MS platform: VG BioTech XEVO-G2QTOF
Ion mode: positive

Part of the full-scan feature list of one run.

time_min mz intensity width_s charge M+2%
1.60 251.139 8.6e2 9 - -
1.67 153.040 4.7e3 12 1 -
1.68 141.958 5.8e2 7 - -
1.73 332.135 8.3e2 5 - -
1.73 202.144 7.2e2 7 1 -
1.74 198.149 1.0e3 5 - -
1.74 332.131 8.2e2 5 - -
1.76 165.054 1.2e3 6 1 -
1.76 376.198 1.2e3 6 - -
1.77 182.081 2.1e3 4 - -
1.77 229.153 7.4e2 8 - -
1.78 93.069 1.0e3 5 - -
1.80 121.064 2.0e5 7 1 1
1.80 138.091 3.2e4 7 1 -
1.80 93.070 9.5e2 8 - -
1.81 267.133 1.5e3 11 - -
1.81 241.155 1.2e3 11 - -
1.81 174.123 1.0e3 6 - -
1.82 249.123 1.6e4 8 1 2
1.88 132.101 1.0e4 6 1 -
1.88 125.065 2.8e3 9 - -
1.88 232.096 2.6e3 10 - -
1.88 86.096 2.0e3 7 - -
1.88 206.100 8.0e2 7 - -
1.89 269.148 1.6e3 4 1 -
1.91 152.057 1.4e3 5 - -
1.91 284.099 6.0e2 4 - -
1.92 202.181 1.8e3 4 - -
1.92 145.050 5.5e2 5 - -
1.94 619.214 6.3e3 7 1 10
1.94 620.216 1.7e3 7 1 -
1.94 341.133 1.2e3 5 - -
1.94 186.075 9.8e2 5 - -
1.94 265.135 7.8e2 19 - -
1.94 440.169 6.3e2 7 - -
1.95 297.145 1.8e3 7 1 9
1.97 264.132 8.5e2 9 - -
2.00 197.081 1.2e3 7 - -
2.02 163.038 7.0e3 8 1 -
2.02 146.165 2.1e3 7 1 -
2.02 247.107 1.1e3 11 1 -
2.02 129.138 8.7e2 7 - -
2.02 142.086 6.0e2 6 - -
2.02 221.095 5.9e2 6 - -
2.03 308.197 1.6e4 8 1 -
2.05 151.075 2.6e4 5 1 1
2.05 168.102 6.2e3 5 1 -
2.06 292.605 1.7e3 10 2 -
2.06 304.639 6.1e2 7 - -
2.08 637.226 1.4e3 6 1 -
2.08 158.961 7.7e2 35 - -
2.13 281.113 7.9e3 5 - -
2.13 422.190 1.7e3 8 - -
2.14 249.123 9.1e3 10 - -
2.15 605.236 1.2e3 7 - -
2.15 324.228 1.1e3 6 - -
2.17 253.155 7.7e3 5 - -
2.17 413.192 4.0e3 5 - -
2.17 304.164 1.0e3 3 - -
2.17 143.034 7.9e2 4 - -
2.18 306.181 3.5e3 7 - -
2.18 258.129 2.2e3 14 2 -
2.18 153.595 1.4e3 6 - -
2.20 251.139 1.0e5 5 1 -
2.20 234.113 3.3e3 6 - -
2.20 322.212 6.6e2 5 - -
2.22 292.203 1.1e3 7 - -
2.26 301.106 1.9e3 10 2 -
2.26 441.171 6.9e2 6 2 -
2.28 166.086 2.1e4 6 1 -
2.28 120.080 1.1e4 6 1 -
2.28 250.129 6.8e3 19 2 -
2.28 385.177 3.7e3 7 - -
2.28 264.129 1.9e3 8 2 -
2.28 241.617 1.6e3 7 2 -
2.28 427.150 1.6e3 12 - -
2.28 499.255 1.6e3 8 - -
2.30 413.192 3.6e3 6 1 -
2.30 425.163 3.2e3 8 2 -
2.30 197.080 1.1e3 4 - -
2.30 493.180 6.6e2 7 - -
2.32 601.204 3.5e3 11 1 -
2.32 297.143 9.3e2 6 - -
2.32 635.245 9.2e2 5 - -
2.34 603.219 2.3e4 10 1 6
2.34 633.234 1.0e3 6 - -
2.34 316.167 7.8e2 6 - -
2.35 334.177 1.0e3 15 - -
2.38 279.134 1.1e4 5 1 -
2.38 322.214 7.2e2 13 - -
2.40 251.139 9.2e5 6 1 2
2.40 234.112 3.2e4 5 - -
2.40 163.038 1.7e4 6 1 -
2.40 221.126 1.4e3 4 - -
2.40 267.135 1.2e3 14 - -
2.42 220.117 3.9e3 5 - -
2.45 203.138 3.2e3 4 - -
2.47 249.123 2.3e4 11 - -
2.47 232.096 1.6e3 5 - -
2.47 115.086 1.1e3 11 - -
2.48 235.144 1.9e4 5 1 -
2.48 125.065 2.1e3 5 - -
2.48 262.112 1.2e3 6 2 -
2.48 219.048 6.5e2 7 - -
2.48 635.259 6.3e2 7 - -
2.48 603.202 5.5e2 8 - -
2.52 635.237 9.7e2 8 - -
2.52 371.817 5.5e2 13 - -
2.53 425.164 2.3e3 31 2 -
2.55 248.092 2.3e3 4 1 -
2.55 371.812 7.3e2 12 - -
2.55 617.213 5.8e2 19 - -
2.56 180.101 5.3e3 4 - -
2.56 633.231 2.5e3 13 1 -
2.56 792.298 7.5e2 9 - -
2.56 297.146 6.4e2 12 - -
2.58 249.625 1.6e3 7 - -
2.58 240.609 1.6e3 8 - -
2.58 426.168 1.1e3 17 - -
2.58 616.209 1.0e3 12 2 -
2.58 497.242 7.4e2 11 - -
2.60 158.961 8.1e2 31 - -
2.60 385.171 6.7e2 12 - -
2.60 372.146 6.4e2 12 - -
2.64 250.130 2.2e4 6 2 -
2.64 241.618 8.0e3 6 2 -
2.64 434.168 2.6e3 18 - -
2.66 178.050 6.3e3 4 - -
2.66 298.097 1.3e3 5 - -
2.66 709.197 1.2e3 4 - -
2.66 663.225 7.0e2 10 - -
2.68 265.154 8.0e4 5 1 -
2.68 603.219 7.2e3 12 1 -
2.68 177.054 6.4e3 5 - -
2.70 281.149 3.9e4 7 - -
2.70 235.144 2.3e4 7 1 -
2.70 279.134 7.1e3 8 - -
2.70 280.141 2.8e3 10 - -
2.70 287.116 2.7e3 8 - -
2.70 434.669 1.3e3 19 - -
2.70 953.282 8.7e2 17 1 29
2.70 147.043 8.4e2 7 - -
2.70 247.110 7.5e2 4 - -
2.73 663.243 8.0e2 8 1 -
2.73 449.190 7.4e2 7 - -
2.73 307.170 6.6e2 7 - -
2.77 346.132 3.1e3 5 - -
2.77 328.122 7.7e2 10 - -
2.77 542.705 7.5e2 12 - -
2.79 188.070 4.7e4 4 1 -
2.79 205.097 1.9e4 4 - -
2.79 403.153 6.7e3 6 - -
2.79 146.059 1.3e3 4 - -
2.79 441.173 8.8e2 34 2 -
2.79 440.168 8.2e2 27 2 -
2.81 181.085 3.3e3 4 - -
2.81 311.159 2.7e3 9 - -
2.81 426.175 6.8e2 17 - -
2.81 792.303 6.1e2 10 1 -
2.83 250.131 3.5e4 7 2 -
2.83 241.617 1.3e4 7 2 -
2.83 499.255 5.5e3 7 1 5
2.83 233.104 2.1e3 7 2 -
2.83 609.204 1.7e3 10 2 -
2.83 257.138 7.0e2 9 - -
2.85 427.154 1.2e3 6 - -
2.90 265.154 8.6e4 6 1 -
2.90 177.054 5.1e3 9 - -
2.90 248.128 1.9e3 7 - -
2.90 456.181 1.6e3 11 2 -
2.90 971.288 5.8e2 7 - -
2.93 207.101 3.3e3 5 - -
2.93 532.196 3.2e3 5 1 -
2.93 543.713 1.9e3 6 2 -
2.93 189.090 1.1e3 5 - -
2.93 461.192 1.0e3 10 1 -
2.93 555.248 9.3e2 5 - -
2.93 147.080 8.3e2 7 - -
2.93 307.179 5.8e2 5 - -
2.96 601.204 4.3e3 18 1 -
2.97 605.225 1.5e3 10 1 -
2.98 424.671 6.9e2 12 - -
3.03 603.220 1.9e4 10 1 -
3.03 329.132 7.2e2 5 - -
3.05 309.090 1.5e4 6 - -
3.07 163.038 1.5e5 8 1 1
3.07 355.102 6.9e4 8 1 3
3.07 559.613 5.8e3 4 2 -
3.07 400.160 1.5e3 6 - -
3.07 337.092 1.5e3 8 - -
3.07 145.028 1.4e3 6 - -
3.07 181.049 1.4e3 8 - -
3.07 169.050 1.3e3 4 - -
3.07 515.118 6.2e2 9 - -
3.09 393.058 4.6e3 8 - -
3.09 353.086 2.6e3 8 - -
3.11 468.209 1.0e3 10 - -
3.16 470.228 1.7e4 5 1 -
3.16 322.122 9.8e3 5 - -
3.16 257.138 1.2e3 8 - -
